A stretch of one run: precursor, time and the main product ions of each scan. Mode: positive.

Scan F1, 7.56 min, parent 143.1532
minor (below 10%): 55.0560 60.0461 60.0539 84.0764 84.0840 102.0912 | moderate (10-30%): 59.0639 101.1076 | major (above 30% of base peak): 143.1540

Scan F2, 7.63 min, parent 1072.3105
minor (below 10%): 281.0492 341.0186 429.0914 445.1207 503.1109 1037.2338 1037.2819 | moderate (10-30%): 355.0694 371.1014 | major (above 30% of base peak): 1072.3130

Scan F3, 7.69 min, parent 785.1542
minor (below 10%): 125.0015 185.0777 266.2824 | major (above 30% of base peak): 184.0725

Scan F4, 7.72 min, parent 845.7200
moderate (10-30%): 184.0729 845.7207 | major (above 30% of base peak): 787.6695

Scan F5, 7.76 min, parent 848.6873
minor (below 10%): 665.5813 845.9397 | moderate (10-30%): 789.5706 | major (above 30% of base peak): 184.0728 790.6351

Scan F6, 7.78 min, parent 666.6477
minor (below 10%): 369.3529 496.2715 497.2726 498.2772 554.3406 609.3975 610.3945 649.3957 | moderate (10-30%): 311.2943 | major (above 30% of base peak): 666.6401

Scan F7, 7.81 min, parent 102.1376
minor (below 10%): 57.0737 58.0683 61.0684 74.0973 84.0824 | moderate (10-30%): 60.0835 | major (above 30% of base peak): 60.0468

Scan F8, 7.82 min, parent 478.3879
minor (below 10%): 443.2668 | major (above 30% of base peak): 88.1122 478.3927

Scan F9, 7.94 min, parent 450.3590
minor (below 10%): 60.0659 162.9424 316.1933 391.2936 420.8098 | moderate (10-30%): 264.2530 411.3170 420.8279 | major (above 30% of base peak): 59.0629 420.3178

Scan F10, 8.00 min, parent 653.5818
minor (below 10%): 636.3738 | moderate (10-30%): 548.4949 576.5079 576.5807 577.5941 618.5408 618.5781 635.6050 | major (above 30% of base peak): 59.0629 653.5880

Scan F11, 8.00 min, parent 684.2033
minor (below 10%): 147.0662 207.0312 221.0835 266.9982 281.0518 400.9874 | moderate (10-30%): 341.0184 355.0700 429.0890 | major (above 30% of base peak): 684.2027

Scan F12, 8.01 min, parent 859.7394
moderate (10-30%): 184.0720 | major (above 30% of base peak): 801.6835 859.7346

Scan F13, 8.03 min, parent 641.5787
minor (below 10%): 267.2581 604.5384 605.5418 | moderate (10-30%): 339.2951 342.2993 624.5570 | major (above 30% of base peak): 340.2921 341.2950 606.5455 641.5826

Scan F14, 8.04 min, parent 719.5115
minor (below 10%): 351.2368 369.3459 602.5689 603.4700 659.5304 717.2175 717.2635 | moderate (10-30%): 377.2345 | major (above 30% of base peak): 321.2091 659.4898

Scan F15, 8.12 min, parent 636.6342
minor (below 10%): 59.0626 250.2519 282.2725 339.2902 600.6128 619.5341 | moderate (10-30%): 264.2667 601.5198 | major (above 30% of base peak): 618.6186 636.6325

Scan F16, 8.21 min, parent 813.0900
minor (below 10%): 264.2693 631.6340 632.6142 649.6368 795.6890 795.7232 | moderate (10-30%): 185.0795 632.6383 650.6481 | major (above 30% of base peak): 184.0721

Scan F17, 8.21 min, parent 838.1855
minor (below 10%): 146.9814 614.6307 780.6243 835.9951 838.1850 | major (above 30% of base peak): 654.6153 655.6200 778.6090 779.6130

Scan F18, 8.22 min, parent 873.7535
minor (below 10%): 797.6924 | moderate (10-30%): 184.0728 873.7529 | major (above 30% of base peak): 815.7010

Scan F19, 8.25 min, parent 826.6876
minor (below 10%): 655.6418 767.6088 779.6317 808.6690 813.0981 | moderate (10-30%): 654.6151 778.6061 816.7073 | major (above 30% of base peak): 184.0730 815.6977

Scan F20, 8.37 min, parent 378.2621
minor (below 10%): 55.0576 83.0873 174.9238 262.0381 361.3334 | moderate (10-30%): 257.9592 | major (above 30% of base peak): 100.1121 378.2672

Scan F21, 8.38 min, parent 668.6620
minor (below 10%): 59.0617 88.1126 370.3514 587.5764 605.5921 610.6075 633.5342 650.6346 650.6454 | major (above 30% of base peak): 668.6659

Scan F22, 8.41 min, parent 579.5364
minor (below 10%): 300.1861 302.1456 | major (above 30% of base peak): 301.1408 579.5330

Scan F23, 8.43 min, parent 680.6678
minor (below 10%): 264.2638 381.3027 439.2020 604.6003 | moderate (10-30%): 59.0628 495.2616 551.3274 607.3916 | major (above 30% of base peak): 663.4550 680.6676

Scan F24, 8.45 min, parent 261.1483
moderate (10-30%): 99.9800 128.0619 140.9858 159.0335 244.0828 | major (above 30% of base peak): 98.9752 140.0026 158.9966 160.0356 201.0595

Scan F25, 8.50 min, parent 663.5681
minor (below 10%): 295.2269 383.1434 645.5452 645.6476 | moderate (10-30%): 369.3488 439.2037 | major (above 30% of base peak): 495.2647 551.3284 607.3893 663.5673

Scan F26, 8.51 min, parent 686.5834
minor (below 10%): 149.0227 167.0338 205.0830 279.1619 385.3375 598.5098 651.5868 669.6005 | moderate (10-30%): 391.2876 | major (above 30% of base peak): 686.5782

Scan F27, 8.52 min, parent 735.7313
minor (below 10%): 184.0769 262.2509 264.2675 339.2911 630.6106 630.6382 648.6308 718.5258 | moderate (10-30%): 88.1126 | major (above 30% of base peak): 735.7301

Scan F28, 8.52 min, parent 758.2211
minor (below 10%): 147.0638 184.0732 221.0843 341.0192 355.0718 415.0332 429.0881 | moderate (10-30%): 281.0510 503.1068 | major (above 30% of base peak): 758.2241

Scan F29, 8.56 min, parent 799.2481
minor (below 10%): 59.0618 149.0241 167.0298 392.3013 636.6268 764.5584 764.5759 | moderate (10-30%): 184.0720 391.2877 | major (above 30% of base peak): 799.2536

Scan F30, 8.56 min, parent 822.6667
moderate (10-30%): 462.3662 762.4329 763.6643 787.6943 | major (above 30% of base peak): 184.0728 361.2787 762.4982 762.5959 764.4998 805.7090

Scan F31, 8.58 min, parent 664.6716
minor (below 10%): 59.0622 278.2836 279.2859 495.2676 628.6343 | moderate (10-30%): 496.2705 552.3342 608.3951 | major (above 30% of base peak): 646.6452 664.6682

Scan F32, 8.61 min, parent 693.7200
moderate (10-30%): 88.1123 301.1393 302.1447 396.3566 413.2707 676.5936 | major (above 30% of base peak): 414.2676 415.2737 658.5891 693.7254

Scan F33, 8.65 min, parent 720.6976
minor (below 10%): 59.0622 184.0696 317.2091 369.3499 619.6285 633.6135 644.6382 703.5949 | moderate (10-30%): 579.5349 | major (above 30% of base peak): 720.6969

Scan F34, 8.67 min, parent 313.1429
minor (below 10%): 81.0713 121.0282 170.1165 239.0727 271.1648 | moderate (10-30%): 296.2323 | major (above 30% of base peak): 91.0553 149.0218 205.0858 313.1476

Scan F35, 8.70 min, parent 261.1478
moderate (10-30%): 140.9991 158.9970 160.0413 | major (above 30% of base peak): 98.9759 99.9734 139.9989 159.0343 159.9969 200.0499 201.0701

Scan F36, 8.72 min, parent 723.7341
minor (below 10%): 495.2711 636.6481 664.4619 | moderate (10-30%): 88.1129 369.3507 370.3550 618.6125 706.5073 | major (above 30% of base peak): 663.4534 723.7341

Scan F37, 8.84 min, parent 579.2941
moderate (10-30%): 579.2952 | major (above 30% of base peak): 301.1406

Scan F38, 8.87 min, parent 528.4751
minor (below 10%): 179.1105 371.2115 444.3812 | moderate (10-30%): 100.1102 137.0970 429.3765 511.3983 | major (above 30% of base peak): 165.0907 528.4722

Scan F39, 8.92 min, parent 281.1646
minor (below 10%): 121.0284 122.0316 123.0340 205.0841 206.0885 | moderate (10-30%): 207.0910 281.1656 | major (above 30% of base peak): 149.0226 150.0259 151.0282

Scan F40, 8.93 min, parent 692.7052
minor (below 10%): 59.0620 339.2877 657.6008 674.6466 674.6811 | moderate (10-30%): 301.1408 302.1447 | major (above 30% of base peak): 413.2671 414.2698 692.6992

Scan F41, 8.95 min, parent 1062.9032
minor (below 10%): 184.0730 282.2825 310.3044 310.3210 672.6851 1045.8717 | moderate (10-30%): 413.2690 1045.8171 | major (above 30% of base peak): 672.6234 1062.8948

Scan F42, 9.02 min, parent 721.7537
minor (below 10%): 59.0621 369.3518 370.3529 397.2818 451.2186 580.5387 634.6600 686.6094 | moderate (10-30%): 88.1132 | major (above 30% of base peak): 721.7559

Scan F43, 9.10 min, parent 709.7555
minor (below 10%): 264.2644 429.3676 622.6184 622.6523 646.6475 650.5308 674.6328 674.6595 | moderate (10-30%): 88.1122 | major (above 30% of base peak): 709.7521

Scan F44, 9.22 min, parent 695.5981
minor (below 10%): 59.0624 155.0091 407.2539 408.2600 414.2620 579.5363 678.5308 678.6405 | major (above 30% of base peak): 580.5348 695.5910

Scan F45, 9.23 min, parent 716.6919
minor (below 10%): 639.6321 714.3856 714.4271 | moderate (10-30%): 59.0629 | major (above 30% of base peak): 716.6924

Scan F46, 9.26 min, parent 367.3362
minor (below 10%): 133.0985 145.0997 147.1183 159.1159 227.1754 280.1021 322.3124 | major (above 30% of base peak): 88.1127 89.1159 367.3376

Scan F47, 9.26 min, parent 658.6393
minor (below 10%): 369.3523 | moderate (10-30%): 360.3532 | major (above 30% of base peak): 640.6302 658.6467

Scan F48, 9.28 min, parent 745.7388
minor (below 10%): 88.0722 184.0822 685.5611 | moderate (10-30%): 641.6436 | major (above 30% of base peak): 59.0620 88.1118 184.0713 641.6042 687.5607 727.7114

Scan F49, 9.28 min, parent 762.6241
moderate (10-30%): 467.4112 517.4238 547.4723 | major (above 30% of base peak): 463.3790 465.3948 491.4129 545.4600 573.4913 601.5190 680.6201

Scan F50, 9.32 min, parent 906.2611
minor (below 10%): 221.0839 281.0513 295.1045 341.0180 415.0351 503.1078 889.2360 | moderate (10-30%): 355.0697 429.0881 | major (above 30% of base peak): 906.2623

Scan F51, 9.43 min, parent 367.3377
minor (below 10%): 133.0984 145.0997 147.1114 159.1153 199.1514 280.0961 322.3107 | major (above 30% of base peak): 88.1124 89.1151 367.3350

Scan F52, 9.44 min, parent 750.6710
minor (below 10%): 451.3775 477.3883 479.4083 505.4244 521.4510 563.5015 591.5370 | moderate (10-30%): 88.1121 | major (above 30% of base peak): 549.4868 750.6619

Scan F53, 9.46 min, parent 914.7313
minor (below 10%): 569.4598 577.5186 595.4718 601.5133 603.5334 617.5138 879.7401 | moderate (10-30%): 615.4971 897.7478 | major (above 30% of base peak): 914.7330

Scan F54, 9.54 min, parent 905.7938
minor (below 10%): 59.0625 355.0673 429.0984 606.5390 769.6351 820.6481 845.6287 845.6566 902.9050 | major (above 30% of base peak): 905.7868

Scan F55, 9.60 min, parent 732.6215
minor (below 10%): 369.3447 369.3641 451.3461 714.6710 714.7551 715.6212 715.6573 | moderate (10-30%): 184.0756 714.7017 | major (above 30% of base peak): 732.6246

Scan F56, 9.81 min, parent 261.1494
moderate (10-30%): 158.0518 159.0335 160.1079 | major (above 30% of base peak): 98.9750 141.0058 158.9943 160.0133 201.0706 244.1348 261.1456

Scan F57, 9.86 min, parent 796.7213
minor (below 10%): 184.0730 497.4362 498.4420 499.4505 521.4418 523.4661 551.5020 578.5328 579.5135 | major (above 30% of base peak): 796.7272

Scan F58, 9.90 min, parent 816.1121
moderate (10-30%): 551.5002 575.5205 758.5882 781.6760 797.8113 799.6702 | major (above 30% of base peak): 184.0735 543.4440 549.4827 577.5254

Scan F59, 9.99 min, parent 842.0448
major (above 30% of base peak): 233.1887 521.4479 544.5314 554.5068 573.4848 575.5013 577.5005 579.5204 599.4995 603.5233

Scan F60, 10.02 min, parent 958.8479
minor (below 10%): 613.5197 625.5131 637.5236 649.5130 875.7127 900.7195 901.7204 940.8521 941.7616 | major (above 30% of base peak): 876.7125

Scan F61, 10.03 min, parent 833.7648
major (above 30% of base peak): 535.4713 536.4768 548.4721 560.4745 561.4881 562.4919 573.4886 574.4922 576.5063 816.7149

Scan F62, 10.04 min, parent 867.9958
moderate (10-30%): 549.4809 565.8209 | major (above 30% of base peak): 88.1122 523.4703 563.7830 564.7976 577.5058 578.5216 579.5308 580.5309

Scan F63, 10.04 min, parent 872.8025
moderate (10-30%): 600.5071 601.5103 | major (above 30% of base peak): 573.4843 574.4912 575.4979 576.5067 577.5101 598.4909 599.4969 855.7362

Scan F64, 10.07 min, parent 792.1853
minor (below 10%): 493.4230 | moderate (10-30%): 495.4459 547.4838 | major (above 30% of base peak): 184.0725 492.5272 519.4393 521.4357 575.4996 774.7836

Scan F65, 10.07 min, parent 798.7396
major (above 30% of base peak): 391.2851 497.4439 498.4502 523.4743 524.4637 525.4741 526.4699 551.5010 552.5005 553.5078

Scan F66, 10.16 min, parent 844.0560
minor (below 10%): 264.2676 827.6868 | moderate (10-30%): 545.4446 549.4871 573.4752 577.5368 599.4911 603.5475 826.8039 | major (above 30% of base peak): 547.4691

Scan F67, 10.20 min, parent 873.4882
major (above 30% of base peak): 573.4877 574.4910 575.5015 576.5051 577.5184 578.5212 599.5021 600.5062 602.5204 856.7466

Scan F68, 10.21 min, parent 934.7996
minor (below 10%): 264.2678 612.6074 613.5181 630.6245 637.5238 647.4988 917.7763 | moderate (10-30%): 589.5173 916.8510 | major (above 30% of base peak): 934.7955

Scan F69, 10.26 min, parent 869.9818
major (above 30% of base peak): 88.1144 552.4991 573.4771 575.5023 587.4985 597.4898 599.5027 601.5219 851.7500 853.7446

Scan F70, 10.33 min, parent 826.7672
minor (below 10%): 525.4777 526.4838 527.4878 553.4887 553.5110 554.5055 581.5311 | moderate (10-30%): 551.4972 552.4953 | major (above 30% of base peak): 826.7598

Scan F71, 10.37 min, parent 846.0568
minor (below 10%): 263.2474 264.2629 571.4705 | moderate (10-30%): 550.5059 828.8154 | major (above 30% of base peak): 549.4788 573.4890 575.4943 601.5256 829.7462

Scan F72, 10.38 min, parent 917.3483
minor (below 10%): 610.8750 610.9265 914.4167 | moderate (10-30%): 611.8795 614.8954 | major (above 30% of base peak): 612.8837 613.8907 917.3445

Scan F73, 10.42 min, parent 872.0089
major (above 30% of base peak): 572.5685 573.4830 574.4836 575.5007 576.4908 589.5380 598.4777 599.4881 599.5231 854.7430

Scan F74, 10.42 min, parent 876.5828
moderate (10-30%): 605.5400 | major (above 30% of base peak): 575.5029 576.5070 577.5114 578.5219 579.5248 601.5199 602.5229 603.5258 859.7674

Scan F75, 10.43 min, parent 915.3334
minor (below 10%): 59.0618 609.8657 614.8950 896.8768 912.4080 | moderate (10-30%): 612.8854 613.8906 | major (above 30% of base peak): 610.8730 611.8790 915.3332

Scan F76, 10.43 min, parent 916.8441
minor (below 10%): 59.0625 610.8751 614.8960 | moderate (10-30%): 611.8798 | major (above 30% of base peak): 612.8860 613.8930

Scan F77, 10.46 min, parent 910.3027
minor (below 10%): 610.8720 627.5455 628.5449 | moderate (10-30%): 605.8433 606.8497 607.8586 608.8569 609.8639 905.7617 | major (above 30% of base peak): 910.3008

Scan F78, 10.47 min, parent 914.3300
moderate (10-30%): 592.5359 601.5151 609.8619 610.8710 611.8768 615.5316 617.5488 896.8704 897.7874 | major (above 30% of base peak): 914.3276

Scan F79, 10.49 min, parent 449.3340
minor (below 10%): 301.1386 | moderate (10-30%): 102.1269 | major (above 30% of base peak): 59.0623 449.3374

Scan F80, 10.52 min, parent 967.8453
minor (below 10%): 59.0624 882.7211 907.7312 907.7764 931.7059 932.8730 950.8306 950.8969 | moderate (10-30%): 882.7563 | major (above 30% of base peak): 967.8354

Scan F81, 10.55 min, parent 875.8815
minor (below 10%): 265.2515 575.5018 576.5063 578.5246 601.5170 602.5237 605.5475 859.7707 | major (above 30% of base peak): 577.5177 603.5339

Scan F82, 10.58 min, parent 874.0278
moderate (10-30%): 574.4838 599.4923 602.5265 603.5325 | major (above 30% of base peak): 575.5038 576.5040 577.5193 600.5033 601.5152 856.7404

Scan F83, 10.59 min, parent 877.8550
minor (below 10%): 606.5478 | moderate (10-30%): 575.5042 576.5065 579.5322 580.5334 860.7790 | major (above 30% of base peak): 577.5165 578.5200 603.5324 604.5363

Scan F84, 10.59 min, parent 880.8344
minor (below 10%): 863.7907 | moderate (10-30%): 577.5163 604.5375 | major (above 30% of base peak): 578.5220 579.5267 580.5292 581.5336 605.5421 606.5446 607.5472

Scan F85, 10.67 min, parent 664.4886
minor (below 10%): 367.3391 440.2093 629.5540 647.5723 | moderate (10-30%): 496.2791 552.3323 608.3892 629.5366 664.4834 | major (above 30% of base peak): 369.3522

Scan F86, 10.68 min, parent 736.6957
minor (below 10%): 88.0773 369.3348 431.2617 719.7005 719.7259 | major (above 30% of base peak): 88.1123 701.5698 736.6863

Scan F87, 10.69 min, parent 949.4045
minor (below 10%): 88.1123 102.1293 605.5544 612.8848 613.8884 644.9675 | moderate (10-30%): 301.1420 644.9421 645.9471 | major (above 30% of base peak): 949.4030

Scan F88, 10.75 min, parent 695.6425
minor (below 10%): 147.1164 162.1352 234.2313 245.2164 | moderate (10-30%): 369.3539 | major (above 30% of base peak): 370.3536 371.3579 372.3617 580.5390 695.6428

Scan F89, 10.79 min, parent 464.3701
minor (below 10%): 88.1135 116.1457 147.0593 | moderate (10-30%): 447.1035 | major (above 30% of base peak): 74.0968 464.3738

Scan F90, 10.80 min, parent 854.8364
minor (below 10%): 240.2423 313.2748 608.5640 609.5589 | moderate (10-30%): 551.5060 579.5375 | major (above 30% of base peak): 552.5086 553.5095 580.5378 581.5406

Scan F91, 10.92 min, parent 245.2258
minor (below 10%): 80.9460 185.0073 | moderate (10-30%): 81.0715 91.0565 105.0686 184.9862 189.1586 | major (above 30% of base peak): 119.0878 133.0971 245.2288

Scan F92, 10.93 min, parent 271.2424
moderate (10-30%): 59.0658 127.9551 163.1428 187.1367 229.1549 253.2075 254.1481 | major (above 30% of base peak): 169.9673 210.9886 271.2424

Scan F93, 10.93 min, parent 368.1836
minor (below 10%): 90.1165 90.1256 102.0937 199.9645 203.1844 323.3100 | major (above 30% of base peak): 88.1119 89.1157

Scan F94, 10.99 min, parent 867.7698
major (above 30% of base peak): 579.5348 580.5386

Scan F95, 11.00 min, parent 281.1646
minor (below 10%): 121.0287 122.0304 123.0328 205.0851 206.0882 | moderate (10-30%): 207.0913 281.1650 | major (above 30% of base peak): 149.0223 150.0262 151.0285

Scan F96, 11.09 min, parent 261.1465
moderate (10-30%): 98.9877 99.9780 140.9805 140.9992 149.1248 159.0296 160.0015 | major (above 30% of base peak): 98.9764 140.0005 201.0708

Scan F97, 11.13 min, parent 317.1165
minor (below 10%): 105.0316 128.9548 144.9237 256.9677 300.1406 300.2556 300.2702 | major (above 30% of base peak): 317.1176

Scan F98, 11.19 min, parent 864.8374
minor (below 10%): 549.4841 563.5390 579.5308 782.5559 847.8401 | moderate (10-30%): 577.5200 593.5861 847.8159 | major (above 30% of base peak): 565.5562 591.5746

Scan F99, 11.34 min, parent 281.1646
minor (below 10%): 121.0274 122.0322 123.0354 205.0857 206.0893 | moderate (10-30%): 207.0911 281.1649 | major (above 30% of base peak): 149.0226 150.0264 151.0283

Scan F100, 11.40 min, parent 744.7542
minor (below 10%): 293.2542 464.5236 615.6007 648.7432 682.8617 709.5251 | moderate (10-30%): 184.0736 603.5315 | major (above 30% of base peak): 447.4942 727.7412

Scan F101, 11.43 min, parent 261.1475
moderate (10-30%): 99.9825 100.9853 141.0036 160.0024 200.0671 | major (above 30% of base peak): 98.9727 139.9993 201.0536 242.9613 242.9752

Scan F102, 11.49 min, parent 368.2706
minor (below 10%): 90.1187 102.0912 199.9632 281.0998 301.1421 323.3170 351.1772 | major (above 30% of base peak): 88.1124 89.1157 368.2662

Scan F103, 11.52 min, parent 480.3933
minor (below 10%): 167.9998 281.0638 372.9622 462.2601 463.3750 | moderate (10-30%): 89.1162 167.9914 462.2407 | major (above 30% of base peak): 88.1117 480.3935

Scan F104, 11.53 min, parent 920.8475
minor (below 10%): 367.3481 369.3459 473.4577 575.4918 599.5087 621.5687 | moderate (10-30%): 647.5701 647.6067 | major (above 30% of base peak): 623.5734 920.8491

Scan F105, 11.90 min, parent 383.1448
minor (below 10%): 102.1277 365.3130 | moderate (10-30%): 383.1425 | major (above 30% of base peak): 301.1407

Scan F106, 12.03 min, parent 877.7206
minor (below 10%): 575.5035 576.5076 579.5244 580.5370 860.7792 | moderate (10-30%): 603.5344 | major (above 30% of base peak): 577.5186 578.5197 604.5382 877.7165

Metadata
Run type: pooled QC
Method: reversed-phase LC-MS QTOF positive mode
Title: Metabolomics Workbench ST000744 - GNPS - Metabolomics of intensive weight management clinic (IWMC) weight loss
